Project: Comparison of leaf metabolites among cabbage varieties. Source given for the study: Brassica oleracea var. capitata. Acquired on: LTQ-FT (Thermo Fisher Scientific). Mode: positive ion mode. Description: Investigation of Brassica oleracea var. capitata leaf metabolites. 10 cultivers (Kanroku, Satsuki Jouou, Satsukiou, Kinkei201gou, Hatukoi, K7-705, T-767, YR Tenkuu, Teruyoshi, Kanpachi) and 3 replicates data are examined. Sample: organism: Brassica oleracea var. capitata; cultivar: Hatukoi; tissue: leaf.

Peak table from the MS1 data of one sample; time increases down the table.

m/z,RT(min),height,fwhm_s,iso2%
1124.536,4.91,9.3e3,19,-
1101.617,5.09,2.6e4,14,-
378.025,5.09,1.2e4,49,-
269.948,5.09,1.2e4,7,-
562.319,5.09,1.0e4,14,-
818.397,5.20,1.7e4,16,-
812.405,5.20,1.0e4,11,-
267.952,5.24,4.7e4,9,-
310.002,5.24,4.1e4,7,-
1124.724,5.24,1.4e4,64,-
609.238,5.27,5.9e4,9,-
540.613,5.27,5.8e4,9,-
810.340,5.27,4.4e4,9,-
810.455,5.27,3.4e4,9,-
834.912,5.27,2.3e4,9,-
1081.227,5.27,1.0e4,9,-
311.003,5.35,2.6e4,10,-
609.229,5.42,1.8e4,16,-
1126.050,5.42,9.6e3,15,-
818.916,5.46,6.1e4,9,-
267.951,5.46,6.1e4,16,-
540.613,5.46,5.0e4,13,-
811.401,5.46,4.9e4,8,-
235.176,5.46,3.5e4,8,-
1362.270,5.46,2.9e4,16,-
819.418,5.46,2.8e4,15,-
1123.607,5.46,2.5e4,81,-
834.410,5.46,2.4e4,16,-
818.398,5.46,1.6e4,8,-
269.948,5.46,1.5e4,9,-
376.033,5.46,1.2e4,11,-
818.368,5.46,9.9e3,8,-
613.276,5.46,9.3e3,9,-
379.039,5.48,1.2e4,16,-
1115.058,5.76,5.3e4,13,-
812.423,5.76,3.8e4,7,-
834.913,5.76,3.2e4,13,-
1120.732,5.76,1.9e4,13,-
819.918,5.76,1.6e4,24,-
1361.715,5.76,1.4e4,23,-
